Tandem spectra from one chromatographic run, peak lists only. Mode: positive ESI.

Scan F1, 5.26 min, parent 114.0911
# Peak m/z	int
96.0843	17
114.0896	100

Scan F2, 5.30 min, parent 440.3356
# Peak m/z	int
144.0979	10
194.1270	10
241.1758	10
311.1345	10
338.1349	9
339.1995	9
347.2131	10
381.2594	12
381.4365	9
440.3367	100

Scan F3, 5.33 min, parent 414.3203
# Peak m/z	int
83.0639	9
85.0258	10
95.0872	10
107.0882	9
120.0895	9
135.0686	9
142.9762	10
255.0143	11
377.2358	8
414.3234	100

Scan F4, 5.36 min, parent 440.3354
# Peak m/z	int
144.0956	12
261.2295	16
276.8695	14
336.9265	12
355.1033	13
382.8475	12
422.3028	11
425.2984	10
438.1953	100
440.3332	25

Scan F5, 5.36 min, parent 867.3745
# Peak m/z	int
181.0307	49
185.0081	44
315.1592	46
389.0531	43
393.0195	49
423.3002	44
437.2252	44
453.1628	100
719.3533	50
744.9399	43

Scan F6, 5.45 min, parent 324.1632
# Peak m/z	int
132.0933	67
152.0902	75
167.1066	87
176.0833	74
193.1507	70
220.0940	83
281.1120	66
294.9340	73
307.2285	100
315.1909	71

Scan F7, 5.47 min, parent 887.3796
# Peak m/z	int
119.0786	91
133.0661	93
311.1417	100
336.1786	88
389.2686	81
421.7961	91
458.2080	87
458.2591	85
569.0988	90
584.2071	85

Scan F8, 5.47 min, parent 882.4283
# Peak m/z	int
173.0745	59
203.0688	51
209.1533	58
217.1107	56
433.2040	59
434.2119	77
595.0292	72
865.3993	100
869.5938	53
882.4216	59

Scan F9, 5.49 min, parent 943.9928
# Peak m/z	int
83.0493	14
227.1328	17
406.8893	11
448.1783	11
467.2390	13
599.1675	13
765.2814	15
818.0182	14
880.4927	11
943.9894	100

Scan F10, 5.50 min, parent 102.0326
# Peak m/z	int
82.9733	29
88.0248	37
88.9327	10
90.0177	5
97.0266	100
100.0349	44

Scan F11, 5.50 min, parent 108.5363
# Peak m/z	int
89.5092	50
89.7086	13
98.5125	100
99.5127	33

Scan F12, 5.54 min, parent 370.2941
# Peak m/z	int
85.0266	47
97.1041	45
107.0861	37
140.0650	43
186.0965	45
195.1310	46
237.1363	40
304.9660	54
311.2239	41
370.2909	100

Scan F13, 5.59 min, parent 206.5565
# Peak m/z	int
105.0316	52
179.0008	67
189.9865	18
195.0478	70
197.0149	64
198.9932	58
204.0560	100

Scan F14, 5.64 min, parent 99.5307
# Peak m/z	int
88.0247	100
88.0501	24

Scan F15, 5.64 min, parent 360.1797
# Peak m/z	int
105.0347	49
132.1024	35
143.1045	37
149.0799	35
163.0755	100
164.0793	48
172.9473	47
203.1283	44
331.2180	32
343.1247	33

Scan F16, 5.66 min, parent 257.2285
# Peak m/z	int
76.0355	81
93.0666	79
105.0674	86
107.0841	82
145.8861	81
147.1224	72
167.0783	100
201.1669	76
239.1458	79
239.2350	68

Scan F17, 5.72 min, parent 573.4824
# Peak m/z	int
160.1325	43
161.1363	8
263.2428	3
321.2793	3
339.2881	5
422.3537	4
440.3742	20
441.3727	9
442.3746	7
573.4841	100

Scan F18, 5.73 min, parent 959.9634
# Peak m/z	int
329.1012	43
521.7772	40
637.2913	37
651.2630	40
682.9662	41
834.3251	43
837.1238	37
923.9165	40
957.9906	45
959.9603	100

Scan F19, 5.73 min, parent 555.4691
# Peak m/z	int
118.9744	60
160.1386	100
161.1346	61
313.0835	67
343.0545	63
349.2012	49
349.3015	72
367.1722	54
537.3427	49
547.8369	49

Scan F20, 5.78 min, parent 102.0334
# Peak m/z	int
88.0249	100
89.0209	87
97.0305	43
97.1120	42

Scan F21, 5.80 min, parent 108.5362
# Peak m/z	int
87.4357	30
89.9594	12
97.5141	54
98.5094	100
98.6797	11
99.5346	61

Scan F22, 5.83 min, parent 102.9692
# Peak m/z	int
93.5678	100

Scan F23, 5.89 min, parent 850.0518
# Peak m/z	int
155.9710	41
227.1300	36
265.1413	41
299.2135	36
308.9296	36
383.2326	41
589.5190	36
744.3809	36
807.9989	100
809.0200	36

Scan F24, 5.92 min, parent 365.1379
# Peak m/z	int
158.9744	35
177.0884	36
253.1100	25
257.2477	33
313.1929	36
326.9809	21
328.1646	29
329.2963	25
363.2672	38
365.1409	100

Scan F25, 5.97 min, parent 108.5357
# Peak m/z	int
86.0046	58
97.5120	62
98.5118	100
102.0311	46

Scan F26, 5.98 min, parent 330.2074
# Peak m/z	int
140.0861	50
149.0601	100
151.1085	54
179.1444	61
253.2102	79
277.2541	79
286.1276	57
288.8882	62
297.2461	56
313.1856	56

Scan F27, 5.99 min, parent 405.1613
# Peak m/z	int
95.0872	50
140.0673	63
211.2051	55
258.0069	41
268.1143	42
269.1798	41
303.1678	43
340.8490	40
368.1595	42
405.1570	100

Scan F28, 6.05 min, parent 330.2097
# Peak m/z	int
149.0567	100
163.1014	32
209.1245	36
247.2303	4
248.2691	36
262.9349	22
313.1773	47
314.2949	12
317.1595	41
328.0960	16

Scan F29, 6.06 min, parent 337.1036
# Peak m/z	int
101.0595	25
162.0267	28
206.9225	27
276.2378	17
278.8907	24
296.1470	30
319.2801	34
321.1548	28
335.1697	15
337.0999	100

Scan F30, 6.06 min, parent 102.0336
# Peak m/z	int
79.0168	60
88.0242	77
88.0725	14
91.0258	49
97.0295	100
99.9673	18

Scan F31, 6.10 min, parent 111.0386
# Peak m/z	int
88.0231	100
91.0277	33
97.0268	44
99.0156	49
100.0270	39
106.0088	57
109.0472	4

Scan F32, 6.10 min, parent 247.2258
# Peak m/z	int
89.0584	87
107.0658	100
107.0882	75
187.9942	44
193.1245	56
205.1221	41
211.1619	56
218.9687	30
229.9880	43
230.0995	26

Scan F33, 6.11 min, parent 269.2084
# Peak m/z	int
135.1148	36
137.1280	33
186.1128	34
250.1112	24
250.9513	29
267.1714	21
269.2061	100

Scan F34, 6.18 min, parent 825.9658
# Peak m/z	int
145.0970	50
247.8808	44
296.8692	51
303.1737	40
331.2324	55
366.1559	48
432.1883	51
446.2612	45
671.3582	41
825.9653	100

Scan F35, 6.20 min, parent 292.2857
# Peak m/z	int
149.0944	100
150.0182	89
160.0639	71
182.9129	100
220.1734	75
236.0141	91
250.9323	93
265.2478	82
272.9928	82
275.2639	73

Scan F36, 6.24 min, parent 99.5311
# Peak m/z	int
79.0232	61
88.0239	53
96.0063	48
97.0279	100

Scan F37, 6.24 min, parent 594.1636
# Peak m/z	int
90.9803	62
95.0872	58
294.9064	52
311.2993	100
312.2905	56
410.8687	58
571.5670	57
577.1335	79
578.1305	73
591.4265	55

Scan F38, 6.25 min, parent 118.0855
# Peak m/z	int
100.0229	13
118.0868	100

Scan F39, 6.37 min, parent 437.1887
# Peak m/z	int
174.0593	38
222.9848	36
301.2320	35
371.1616	47
378.3257	31
383.1471	34
403.1572	34
419.1784	100
420.1853	44
422.2007	50

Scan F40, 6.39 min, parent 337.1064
# Peak m/z	int
129.0540	10
177.0539	97
207.1771	57
214.0081	76
261.2229	59
277.1075	69
318.1977	100
321.2154	79
337.1041	64

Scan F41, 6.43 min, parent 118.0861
# Peak m/z	int
107.3949	31
118.0866	100

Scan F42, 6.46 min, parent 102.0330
# Peak m/z	int
79.0161	48
88.0217	100
97.0277	59
100.0289	49

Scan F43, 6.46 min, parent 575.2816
# Peak m/z	int
239.0872	30
271.1272	39
281.1725	32
314.2207	44
327.2826	47
415.2119	30
417.0082	37
496.2287	30
507.0881	29
575.2792	100

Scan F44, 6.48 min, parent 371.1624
# Peak m/z	int
159.8226	23
175.0387	22
175.1492	29
227.1268	23
253.2553	29
275.9800	26
283.2599	69
335.2205	26
369.3085	26
371.1639	100

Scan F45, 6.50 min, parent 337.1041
# Peak m/z	int
107.0902	25
133.0798	22
206.9253	23
213.1452	25
254.0881	27
277.0677	23
281.2859	24
302.1570	27
319.2872	24
337.1033	100

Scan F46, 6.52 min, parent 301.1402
# Peak m/z	int
124.0825	20
132.0841	53
172.1420	48
282.8451	38
283.2598	26
301.1367	100

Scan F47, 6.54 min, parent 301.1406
# Peak m/z	int
90.9784	50
113.1264	16
249.2567	55
264.1483	40
267.1583	35
274.2688	45
282.9287	36
285.2406	17
299.1273	45
301.1439	100

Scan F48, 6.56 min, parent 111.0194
# Peak m/z	int
79.0144	72
87.0030	25
88.0222	67
92.9419	30
96.0102	100
97.0268	45
100.0131	37
100.0344	41
104.1139	44
108.0148	38

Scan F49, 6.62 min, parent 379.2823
# Peak m/z	int
151.0989	28
177.1096	32
206.0400	39
232.0790	29
241.1050	27
254.8811	28
340.8640	30
362.1807	31
363.2900	34
379.2811	100

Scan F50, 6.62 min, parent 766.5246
# Peak m/z	int
143.1093	100
230.9115	61
257.0692	58
299.1997	60
311.0646	64
356.2316	76
587.4213	62
596.3054	67
749.4498	60
750.4896	98

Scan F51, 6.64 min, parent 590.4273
# Peak m/z	int
89.0575	23
121.1068	25
131.0739	23
133.0890	23
165.0885	38
167.1090	22
194.9339	23
260.1893	22
466.8267	38
590.4186	100

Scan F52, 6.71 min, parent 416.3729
# Peak m/z	int
107.0903	36
167.9351	35
176.9668	36
271.1492	92
272.1648	75
283.2624	100
284.2700	37
297.2785	74
355.1707	35
409.2269	46

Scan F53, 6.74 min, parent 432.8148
# Peak m/z	int
86.1043	53
89.0640	64
99.1224	52
102.0693	49
133.0843	81
177.1138	100
213.2237	50
221.1322	79
399.2310	55
400.2444	55

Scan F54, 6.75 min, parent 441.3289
# Peak m/z	int
89.0594	71
133.0836	100
177.1111	51
221.1432	49
265.1638	67
307.1779	45
348.7178	65
351.1915	62
424.3147	67
433.3189	45

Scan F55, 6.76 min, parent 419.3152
# Peak m/z	int
87.0438	40
89.0597	100
124.0848	45
133.1096	40
197.0518	43
217.7907	36
318.1904	84
318.6969	56
326.7112	49
410.8038	91

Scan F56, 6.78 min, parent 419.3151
# Peak m/z	int
83.0186	50
163.0658	54
178.1136	56
188.1087	54
318.2020	100
318.6979	53
329.1959	87
391.3579	67
410.7988	62
411.2992	70

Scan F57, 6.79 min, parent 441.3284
# Peak m/z	int
133.0707	66
133.0901	64
135.0940	52
161.0792	50
199.1222	66
239.1488	57
265.1573	53
347.8210	63
353.2160	54
432.8217	100

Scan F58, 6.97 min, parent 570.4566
# Peak m/z	int
89.0608	26
133.0865	60
177.1128	66
183.2112	22
227.1601	24
425.8357	28
456.3252	25
553.4368	88
555.4352	28
570.4552	100

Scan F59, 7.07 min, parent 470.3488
# Peak m/z	int
85.1081	57
89.0580	58
89.0696	100
133.0836	69
177.1110	92
315.2887	58
362.2204	70
451.3632	89
461.8409	71
464.8101	82

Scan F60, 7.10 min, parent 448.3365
# Peak m/z	int
127.1504	48
137.1395	52
183.2141	53
243.1556	100
252.1650	71
275.2770	49
287.1776	48
340.7140	50
440.3117	91
440.8270	53

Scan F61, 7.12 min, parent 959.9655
# Peak m/z	int
140.0690	48
249.1092	40
511.3093	39
601.9443	39
861.6537	46
898.9810	40
918.0168	40
940.3218	43
958.0151	42
959.9564	100

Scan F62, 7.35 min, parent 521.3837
# Peak m/z	int
133.0857	84
155.1004	63
158.8891	59
184.1087	57
406.7571	64
414.7520	84
414.7787	78
476.8532	59
512.8558	66
514.3740	100

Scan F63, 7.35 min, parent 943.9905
# Peak m/z	int
301.1869	18
441.2447	21
637.8589	18
787.8776	17
849.6114	17
851.4782	17
874.6805	16
877.2045	17
941.6289	32
943.9937	100

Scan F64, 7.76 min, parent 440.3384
# Peak m/z	int
144.0788	47
210.1175	79
240.1859	43
318.1924	47
326.7220	46
329.1988	45
329.6878	48
431.2426	43
431.8201	50
434.3098	100

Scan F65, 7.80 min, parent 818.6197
# Peak m/z	int
123.1146	13
133.0885	15
140.0722	16
226.9563	18
378.8401	15
383.2833	17
622.4202	15
637.5984	14
779.2143	14
818.6174	100

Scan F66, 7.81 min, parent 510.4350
# Peak m/z	int
133.0861	56
147.0987	31
173.1497	32
215.1411	29
265.1575	28
302.2956	34
493.4066	100
494.4072	50
495.4127	34
510.4305	56

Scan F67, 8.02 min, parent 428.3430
# Peak m/z	int
81.0292	61
173.1548	59
175.1389	47
226.9535	39
232.1336	80
233.2192	51
299.1964	53
311.2910	46
367.3328	100
412.2809	49

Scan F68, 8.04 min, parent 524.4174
# Peak m/z	int
85.1055	63
164.9831	54
177.1123	100
239.1428	57
366.2819	69
366.7995	62
479.3876	66
505.8540	65
507.3913	58
522.3503	81

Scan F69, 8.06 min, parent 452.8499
# Peak m/z	int
76.0732	30
81.0294	29
115.1124	53
117.0898	81
131.0878	32
137.1118	30
173.1523	100
174.1547	39
231.1966	42
291.2179	29

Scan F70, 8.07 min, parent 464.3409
# Peak m/z	int
81.0306	65
115.1114	100
116.1134	31
173.1533	90
174.1564	38
185.1310	49
214.1570	83
272.1986	58
301.2217	32
455.8243	31

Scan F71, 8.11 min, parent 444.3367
# Peak m/z	int
108.0847	40
115.0736	60
115.1109	55
117.0915	100
135.1034	38
173.1523	40
175.1302	56
176.1341	54
204.1554	36
233.1756	49

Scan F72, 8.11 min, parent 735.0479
# Peak m/z	int
99.0829	79
115.1091	51
117.1115	55
173.1547	100
175.1332	79
176.1400	47
291.2195	91
337.1053	52
465.3521	49
690.2285	57

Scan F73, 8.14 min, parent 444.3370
# Peak m/z	int
108.0830	28
117.0929	100
137.1048	28
166.1315	32
167.0912	28
173.1521	46
175.1303	34
291.2132	37
349.2648	28
442.3542	28

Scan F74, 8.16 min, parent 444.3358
# Peak m/z	int
115.1121	50
117.0877	100
173.1556	84
175.1372	36
175.1626	35
233.1767	44
291.2178	43
353.2327	45
402.7022	31
409.3073	35

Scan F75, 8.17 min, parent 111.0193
# Peak m/z	int
88.0017	100
88.0203	78
109.0171	89

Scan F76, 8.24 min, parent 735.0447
# Peak m/z	int
75.0438	35
101.0986	38
115.0760	35
115.1132	69
117.0914	100
174.1581	36
204.1499	39
233.1766	38
234.1828	35
262.2332	40

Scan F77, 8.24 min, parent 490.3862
# Peak m/z	int
115.1109	100
117.0907	62
173.1551	42
173.8786	36
203.1627	36
216.9228	62
233.1769	43
243.1718	40
269.7247	39
371.2348	52

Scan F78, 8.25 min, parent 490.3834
# Peak m/z	int
115.1105	100
117.0899	35
173.1556	48
174.1553	23
175.1329	59
193.1427	27
214.1518	48
231.1998	34
243.1736	32
298.7361	34

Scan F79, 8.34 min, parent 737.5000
# Peak m/z	int
117.0894	100
145.1210	69
173.1558	73
175.1357	57
212.1799	62
233.1734	72
407.3065	54
512.7308	64
595.0581	52
677.4968	52

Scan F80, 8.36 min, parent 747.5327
# Peak m/z	int
101.0958	29
115.1112	61
133.0851	34
173.1538	91
175.1372	27
233.1728	35
269.7217	36
356.7673	31
739.0175	32
747.5259	100

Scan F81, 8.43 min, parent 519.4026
# Peak m/z	int
115.1100	100
116.1133	55
173.1552	82
214.1574	29
231.1950	29
272.1961	51
289.2403	35
301.7224	29
307.2446	41
511.3944	37

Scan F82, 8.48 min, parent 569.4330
# Peak m/z	int
93.0686	58
99.0810	56
157.1259	74
204.1583	68
206.1376	77
261.7054	100
271.2095	77
322.2178	68
430.3067	65
540.5020	58

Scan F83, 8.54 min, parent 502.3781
# Peak m/z	int
104.9146	11
115.0778	32
115.1094	50
117.0911	100
173.1532	25
175.1326	42
224.1351	10
231.1948	16
233.1732	16
499.3896	10

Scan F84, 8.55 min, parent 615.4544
# Peak m/z	int
89.0620	56
124.0801	53
133.0887	43
139.1467	42
155.1751	43
341.3634	46
606.9467	100
607.4426	65
612.5406	43
613.4537	41

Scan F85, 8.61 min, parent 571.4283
# Peak m/z	int
114.0928	47
128.9525	40
131.0650	38
133.0854	97
177.1097	75
397.2439	42
429.2516	41
537.5067	43
562.9197	100
571.4276	39

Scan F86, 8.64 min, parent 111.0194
# Peak m/z	int
100.0111	88
109.0218	100

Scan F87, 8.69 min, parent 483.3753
# Peak m/z	int
80.9451	52
89.0734	54
124.0848	48
166.0903	62
177.1110	72
351.1844	55
376.9117	52
437.2702	63
477.1530	57
477.3354	100

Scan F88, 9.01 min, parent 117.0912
# Peak m/z	int
103.0538	100

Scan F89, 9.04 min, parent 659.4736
# Peak m/z	int
157.1195	100
184.8918	61
233.1824	68
320.2400	46
322.2352	48
349.7664	47
647.9955	50
650.4447	46
656.4876	50
656.9871	49

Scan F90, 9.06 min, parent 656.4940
# Peak m/z	int
75.8882	45
99.0782	74
157.1208	100
175.1309	42
206.1427	58
233.1725	46
245.1966	41
293.7028	49
648.4613	45
656.4883	61

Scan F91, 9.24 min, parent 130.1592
# Peak m/z	int
120.0265	19
130.1567	100

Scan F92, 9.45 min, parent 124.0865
# Peak m/z	int
107.0638	12
124.0875	100

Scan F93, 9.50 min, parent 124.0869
# Peak m/z	int
107.0575	5
124.0875	100

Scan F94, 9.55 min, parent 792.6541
# Peak m/z	int
99.0830	15
117.0897	16
169.1896	14
271.2391	23
307.2644	55
349.2578	14
351.2892	18
453.8956	13
790.6733	20
792.6523	100

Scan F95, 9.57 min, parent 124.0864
# Peak m/z	int
123.0882	18
123.9786	9
123.9941	14
124.0384	21
124.0868	100
124.1270	6

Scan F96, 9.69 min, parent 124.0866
# Peak m/z	int
79.0481	3
124.0872	100

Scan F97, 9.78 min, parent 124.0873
# Peak m/z	int
121.0391	2
124.0872	100

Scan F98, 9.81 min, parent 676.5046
# Peak m/z	int
115.0734	23
115.1090	69
117.0915	62
173.1512	50
175.1303	100
176.1363	39
203.1625	28
231.1937	24
232.9006	24
233.1757	43

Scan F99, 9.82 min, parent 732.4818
# Peak m/z	int
158.9597	11
209.0388	7
226.9494	13
307.2598	8
327.7585	7
698.4860	100
698.9892	61
699.4862	48
699.9874	20
712.9783	7

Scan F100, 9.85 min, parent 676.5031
# Peak m/z	int
115.0763	32
115.1104	64
117.0904	83
117.1173	31
126.1084	31
173.1559	100
175.1322	64
233.1712	43
269.2458	33
349.2580	43

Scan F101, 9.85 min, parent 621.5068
# Peak m/z	int
131.9063	14
132.9884	14
226.9487	15
318.7483	13
328.7741	13
378.7594	13
447.2709	12
448.3100	12
504.3938	12
621.5075	100

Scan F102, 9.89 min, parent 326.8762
# Peak m/z	int
90.9760	54
111.1123	19
132.9884	15
158.9649	100
161.0947	14
192.8997	17
238.8696	16
261.9018	16
267.1037	21
279.9113	20

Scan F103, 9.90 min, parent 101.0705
# Peak m/z	int
101.0707	100
101.0877	52

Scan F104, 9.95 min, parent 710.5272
# Peak m/z	int
188.1036	40
226.9511	100
312.7538	34
366.8380	32
438.7936	43
510.8655	35
706.4526	32
706.9826	54
707.4689	81
710.5255	72

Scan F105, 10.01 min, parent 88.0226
# Peak m/z	int
86.0047	100

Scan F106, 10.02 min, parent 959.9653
# Peak m/z	int
176.9007	17
248.9025	17
304.8483	21
488.7781	18
711.5900	21
732.5399	20
855.1664	17
870.0839	19
957.9766	42
959.9659	100

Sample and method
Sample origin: Homo sapiens
MS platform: maXis
Study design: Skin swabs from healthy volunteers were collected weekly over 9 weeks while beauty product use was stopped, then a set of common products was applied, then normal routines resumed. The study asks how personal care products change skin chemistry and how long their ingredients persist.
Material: skin swab, Armpit
Method: C18 positive ESI, maXis Q-TOF
Clinical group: healthy
Time: week 9
Treatment: personal products resumed
Dataset: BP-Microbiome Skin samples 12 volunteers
